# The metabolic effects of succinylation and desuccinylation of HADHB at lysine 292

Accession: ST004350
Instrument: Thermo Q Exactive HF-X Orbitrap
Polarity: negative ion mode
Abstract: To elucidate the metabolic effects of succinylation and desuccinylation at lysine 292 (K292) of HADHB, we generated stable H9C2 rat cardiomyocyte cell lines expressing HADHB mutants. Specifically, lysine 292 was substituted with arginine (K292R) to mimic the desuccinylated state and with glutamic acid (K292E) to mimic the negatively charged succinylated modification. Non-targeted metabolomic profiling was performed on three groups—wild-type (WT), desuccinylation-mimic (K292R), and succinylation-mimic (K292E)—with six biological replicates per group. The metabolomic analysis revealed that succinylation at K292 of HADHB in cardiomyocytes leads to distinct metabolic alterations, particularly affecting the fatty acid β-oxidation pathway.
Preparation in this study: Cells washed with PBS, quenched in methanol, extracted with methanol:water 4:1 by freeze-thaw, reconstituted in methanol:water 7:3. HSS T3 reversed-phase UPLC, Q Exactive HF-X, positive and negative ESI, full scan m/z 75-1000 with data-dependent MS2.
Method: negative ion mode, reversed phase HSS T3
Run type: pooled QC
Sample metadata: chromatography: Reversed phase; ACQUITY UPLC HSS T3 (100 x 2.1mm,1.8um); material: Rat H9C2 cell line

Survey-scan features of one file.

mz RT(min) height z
344.978 5.35 4.5e5 -
257.818 5.35 4.5e5 -
227.164 5.35 4.4e5 -
522.196 5.36 5.9e6 1
239.129 5.36 2.1e6 -
127.112 5.36 8.8e5 -
159.029 5.36 8.5e5 -
378.993 5.36 8.1e5 -
168.030 5.36 7.3e5 -
220.959 5.36 4.8e5 -
291.124 5.38 6.3e6 1
207.139 5.38 3.1e6 -
261.113 5.38 2.2e6 -
488.244 5.38 1.9e6 -
235.144 5.38 1.7e6 -
218.961 5.38 1.1e6 -
242.148 5.38 9.7e5 -
215.107 5.38 8.6e5 -
687.538 5.38 7.7e5 -
221.118 5.38 7.3e5 -
160.956 5.38 6.6e5 -
373.130 5.38 6.6e5 -
232.134 5.38 6.2e5 -
340.122 5.38 5.3e5 -
459.242 5.38 4.9e5 -
654.764 5.38 4.7e5 -
304.155 5.39 2.3e6 -
179.070 5.39 1.6e6 -
254.176 5.39 1.2e6 -
326.141 5.39 1.1e6 -
217.144 5.39 1.1e6 -
141.070 5.39 9.2e5 -
273.128 5.39 7.3e5 -
280.114 5.39 6.9e5 -
297.171 5.39 6.8e5 -
189.113 5.39 6.3e5 -
223.017 5.39 5.3e5 -
94.029 5.39 4.7e5 -
272.089 5.40 2.8e6 -
298.993 5.40 2.4e6 -
257.139 5.40 8.7e5 -
394.132 5.40 8.1e5 -
304.061 5.40 7.8e5 -
578.195 5.40 6.2e5 -
233.117 5.40 5.8e5 -
338.048 5.41 4.8e6 1
163.112 5.41 5.3e5 -
174.946 5.41 4.4e5 -
109.040 5.41 4.4e5 -
269.140 5.43 2.1e6 -
179.107 5.43 9.6e5 -
524.929 5.43 5.8e5 -
764.542 5.43 5.5e5 -
121.038 5.43 4.7e5 -
217.002 5.44 3.5e6 -
285.126 5.44 2.5e6 -
232.974 5.44 2.4e6 -
345.047 5.44 2.1e6 -
340.158 5.44 1.1e6 1
431.228 5.44 9.9e5 -
320.185 5.44 6.7e5 -
277.144 5.44 6.3e5 -
253.127 5.44 4.8e5 -
738.537 5.44 4.8e5 -
255.054 5.44 4.7e5 -
135.080 5.45 5.4e6 -
528.296 5.45 6.7e5 -
209.067 5.45 6.2e5 -
309.171 5.45 4.7e5 -
271.192 5.45 4.6e5 -
443.169 5.46 1.5e6 -
234.112 5.46 9.5e5 -
346.054 5.46 8.4e5 -
118.040 5.46 4.5e5 -
447.279 5.48 5.5e6 1
471.325 5.48 2.6e6 1
209.118 5.48 2.5e6 -
509.285 5.48 2.2e6 1
493.310 5.48 1.7e6 -
242.148 5.48 1.5e6 -
209.085 5.48 1.4e6 -
180.030 5.48 9.2e5 -
324.218 5.48 7.6e5 -
469.262 5.48 7.2e5 -
143.049 5.49 1.8e6 -
205.087 5.49 6.1e5 -
172.079 5.49 5.1e5 -
347.099 5.49 4.6e5 -
223.017 5.49 4.6e5 -
173.117 5.50 3.9e6 1
187.134 5.50 3.7e6 -
590.200 5.50 2.5e6 -
359.165 5.50 1.4e6 -
602.312 5.50 1.0e6 1
263.128 5.51 4.4e6 1
167.107 5.51 5.4e5 -
165.091 5.53 2.1e6 -
211.096 5.53 1.3e6 -
352.225 5.53 8.9e5 -
116.042 5.53 4.9e5 -
570.285 5.53 4.8e5 -
256.191 5.54 3.3e6 -
155.107 5.54 2.4e6 -
489.213 5.54 7.5e5 -
100.003 5.54 4.4e5 -
291.124 5.55 4.1e6 1
297.088 5.55 2.9e6 -
301.165 5.55 1.6e6 -
343.115 5.55 1.2e6 -
588.188 5.55 9.2e5 -
299.086 5.55 7.3e5 -
167.053 5.55 6.0e5 -
405.104 5.55 5.7e5 -
315.126 5.55 4.4e5 -
125.023 5.56 2.1e6 -
299.025 5.56 2.0e6 -
325.165 5.56 1.6e6 -
191.106 5.56 1.5e6 -
207.065 5.56 1.4e6 -
308.198 5.56 1.1e6 -
336.128 5.56 8.5e5 -
359.089 5.56 5.8e5 -
327.216 5.58 3.5e6 1
265.109 5.58 1.3e6 -
123.080 5.58 6.4e5 -
323.148 5.58 6.1e5 -
393.045 5.58 5.7e5 -
121.038 5.58 5.2e5 -
846.612 5.58 4.8e5 -
257.176 5.58 4.8e5 -
282.252 5.58 4.8e5 -
285.170 5.58 4.5e5 -
132.029 5.58 4.4e5 -
179.070 5.59 1.9e6 -
351.034 5.59 1.8e6 -
206.117 5.59 9.1e5 -
158.126 5.59 6.4e5 -
583.379 5.59 4.7e5 -
227.129 5.60 2.8e6 -
315.057 5.60 2.3e6 1
83.024 5.60 1.1e6 -
210.930 5.60 1.1e6 -
101.060 5.60 1.0e6 -
115.003 5.60 9.9e5 -
564.258 5.60 6.3e5 -
205.086 5.60 5.8e5 -
271.191 5.60 5.6e5 -
209.108 5.60 5.5e5 -
231.064 5.60 4.7e5 -
303.084 5.60 4.7e5 -
197.060 5.61 1.8e6 -
305.082 5.61 1.1e6 -
215.164 5.63 3.7e6 1
94.980 5.63 7.8e5 -
193.123 5.63 6.6e5 -
499.292 5.63 6.4e5 -
654.764 5.63 5.9e5 2
231.102 5.64 2.0e6 -
203.073 5.64 6.5e5 -
327.181 5.64 5.8e5 -
191.055 5.64 5.7e5 -
177.912 5.64 5.5e5 -
108.044 5.64 4.9e5 -
240.080 5.64 4.6e5 -
231.160 5.64 4.5e5 -
287.223 5.65 2.2e6 1
125.096 5.65 2.0e6 -
221.118 5.65 1.9e6 -
373.044 5.65 1.8e6 1
348.276 5.65 8.0e5 -
273.152 5.65 6.6e5 -
520.216 5.65 5.3e5 -
275.222 5.65 4.4e5 -
237.149 5.66 5.3e6 1
314.161 5.66 2.5e6 -
251.113 5.66 2.5e6 -
196.894 5.66 1.0e6 -
279.124 5.66 9.3e5 -
236.141 5.66 8.5e5 -
427.029 5.66 7.0e5 -
219.105 5.66 6.6e5 -
235.097 5.66 6.0e5 -
216.853 5.66 5.9e5 -
269.176 5.66 5.3e5 -
144.029 5.66 5.1e5 -
700.532 5.66 5.0e5 -
214.087 5.66 4.4e5 -
471.259 5.68 7.6e5 -
191.071 5.68 7.3e5 -
311.134 5.68 6.4e5 -
299.186 5.68 5.9e5 -
293.140 5.68 5.3e5 -
97.065 5.68 4.9e5 -
187.133 5.69 5.1e6 -
185.154 5.69 2.5e6 -
195.913 5.69 7.2e5 -
194.045 5.69 6.4e5 -
198.931 5.69 4.5e5 -
232.134 5.70 1.9e6 -
167.107 5.70 1.2e6 -
375.024 5.70 6.0e5 -
224.028 5.71 5.0e6 -
225.025 5.71 3.1e6 -
401.301 5.71 2.4e6 1
311.185 5.71 1.6e6 -
445.186 5.71 1.2e6 -
225.044 5.71 5.2e5 -
146.982 5.71 4.4e5 -
211.035 5.73 6.1e6 -
352.075 5.73 1.2e6 -
159.938 5.73 6.3e5 -
249.113 5.74 6.1e6 1
309.134 5.74 6.0e6 1
177.092 5.74 4.2e6 -
87.044 5.74 3.5e6 -
207.138 5.74 1.9e6 -
180.102 5.74 1.6e6 -
498.290 5.74 1.6e6 -
235.134 5.74 1.2e6 -
146.036 5.74 8.1e5 -
153.091 5.75 3.8e6 -
285.170 5.75 7.1e5 -
116.937 5.75 6.7e5 -
149.024 5.75 4.7e5 -
265.144 5.76 3.3e6 -
269.121 5.76 2.1e6 -
286.201 5.76 1.4e6 -
259.137 5.76 9.8e5 -
248.080 5.76 8.8e5 -
226.181 5.76 7.5e5 -
465.314 5.76 6.8e5 -
262.157 5.76 6.6e5 -
182.045 5.76 5.5e5 -
153.128 5.78 4.8e6 -
227.129 5.78 3.5e6 1
179.107 5.78 1.6e6 -
304.212 5.78 1.5e6 -
209.108 5.78 1.0e6 -
281.085 5.78 9.8e5 -
183.138 5.78 8.0e5 -
95.024 5.78 6.1e5 -
116.917 5.78 5.3e5 -
843.592 5.78 5.2e5 -
280.168 5.78 5.0e5 -
724.529 5.78 4.9e5 -
189.113 5.79 2.5e6 -
301.120 5.79 2.1e6 -
634.285 5.79 7.3e5 -
804.584 5.79 7.0e5 -
179.034 5.79 6.3e5 -
283.191 5.79 6.0e5 -
483.272 5.79 5.8e5 -
127.050 5.79 5.5e5 -
747.571 5.79 5.3e5 -
229.180 5.79 4.7e5 -
329.232 5.80 2.2e6 -
201.956 5.80 1.5e6 -
163.039 5.80 1.3e6 -
201.149 5.80 9.8e5 -
195.065 5.80 8.2e5 -
791.562 5.81 1.4e6 -
820.598 5.81 8.1e5 -
286.238 5.81 7.1e5 -
501.280 5.81 6.5e5 -
452.277 5.81 6.4e5 -
266.148 5.81 6.4e5 -
619.286 5.81 6.2e5 -
598.310 5.81 5.1e5 -
544.265 5.81 4.7e5 -
342.246 5.81 4.6e5 -
258.152 5.83 2.7e6 -
600.326 5.83 1.4e6 1
840.576 5.83 1.0e6 -
165.091 5.83 9.7e5 -
739.539 5.83 8.6e5 -
842.594 5.83 7.9e5 -
866.594 5.83 6.1e5 -
759.562 5.83 5.4e5 -
302.124 5.83 4.4e5 -
817.578 5.84 8.8e5 -
274.202 5.85 5.4e6 -
197.154 5.85 3.8e6 -
239.129 5.85 3.4e6 -
207.102 5.85 2.7e6 -
195.138 5.85 2.4e6 -
764.533 5.85 1.3e6 -
766.532 5.85 1.2e6 -
799.536 5.85 6.7e5 -
516.271 5.85 6.6e5 -
255.160 5.87 1.6e6 -
276.159 5.88 5.4e6 -
236.970 5.88 2.3e6 -
481.312 5.88 1.9e6 -
776.574 5.88 1.3e6 -
546.282 5.88 1.2e6 -
437.267 5.88 1.1e6 -
243.053 5.89 6.1e6 -
234.976 5.89 4.8e6 -
165.040 5.89 3.7e6 -
321.062 5.89 3.2e6 -
227.022 5.89 2.9e6 -
199.169 5.89 2.3e6 -
687.544 5.89 2.1e6 -
283.049 5.89 1.8e6 -
225.006 5.89 1.8e6 -
237.058 5.90 5.3e6 -
217.087 5.90 4.1e6 -
149.009 5.90 3.8e6 -
276.036 5.90 3.7e6 -
263.130 5.90 3.0e6 -
177.037 5.90 2.9e6 -
816.576 5.90 2.6e6 -
582.374 5.90 1.8e6 -
278.033 5.90 1.5e6 -
151.025 5.90 1.2e6 -
790.558 5.91 3.7e6 -
792.573 5.91 2.5e6 -
789.608 5.91 1.7e6 -
571.287 5.91 1.1e6 -
742.539 5.91 9.5e5 -
127.075 5.94 1.6e6 -
289.121 5.94 1.5e6 -
229.086 5.95 2.7e6 -
308.099 5.95 2.3e6 -
139.112 5.95 1.6e6 -
118.926 5.97 3.6e6 -
526.293 5.97 2.1e6 -
201.957 5.97 1.1e6 -
91.516 5.98 6.3e6 -
511.227 5.98 5.6e6 -
102.829 5.98 5.3e6 -
311.185 5.98 4.9e6 -
91.736 5.98 4.5e6 -
529.242 5.98 4.1e6 -
205.901 5.98 4.0e6 -
91.628 5.98 3.7e6 -
103.076 5.98 3.0e6 -
531.261 5.98 2.7e6 -
820.598 5.98 2.5e6 -
187.133 5.98 2.4e6 -
103.080 5.98 2.1e6 -
206.165 5.98 1.8e6 -
130.050 5.98 1.6e6 -
114.933 5.99 6.1e6 -
407.280 5.99 4.6e6 -
223.133 5.99 4.0e6 -
501.335 5.99 3.5e6 -
241.216 5.99 1.8e6 -
142.050 5.99 1.1e6 -
152.034 5.99 1.1e6 -
469.262 6.00 3.5e6 1
229.180 6.00 2.4e6 -
192.103 6.00 2.1e6 -
249.113 6.02 5.7e6 -
133.065 6.02 2.1e6 -
507.291 6.02 1.8e6 -
99.008 6.02 1.1e6 -
118.931 6.03 1.3e6 -
104.034 6.03 8.8e5 -
114.019 6.03 8.6e5 -
265.165 6.04 2.8e6 -
115.075 6.04 1.6e6 -
135.044 6.04 1.5e6 -
142.019 6.04 1.5e6 -
309.170 6.05 2.9e6 -
155.026 6.05 2.7e6 -
239.164 6.05 2.7e6 -
299.080 6.05 2.1e6 -
276.159 6.05 1.9e6 -
255.160 6.05 1.7e6 -
191.019 6.05 1.7e6 -
546.282 6.05 1.3e6 -
75.008 6.05 8.0e5 -
265.145 6.07 3.0e6 -
155.001 6.07 1.9e6 -
445.186 6.07 1.3e6 -
117.055 6.07 1.1e6 -
159.065 6.07 1.0e6 -
102.055 6.07 7.9e5 -
153.868 6.08 3.8e6 -
155.865 6.08 2.3e6 -
549.102 6.08 1.8e6 -
172.105 6.08 1.1e6 -
201.113 6.08 9.9e5 -
217.002 6.08 7.4e5 -
285.170 6.08 6.8e5 -
194.118 6.09 2.5e6 -
287.223 6.09 2.2e6 -
207.102 6.09 1.9e6 -
286.210 6.09 9.2e5 -
255.217 6.09 7.8e5 -
112.998 6.09 7.2e5 -
295.155 6.09 6.3e5 -
117.018 6.10 4.4e6 -
269.120 6.10 2.5e6 -
505.207 6.10 1.7e6 -
481.164 6.10 1.6e6 -
203.128 6.10 1.1e6 -
94.924 6.10 1.1e6 -
232.975 6.10 1.0e6 -
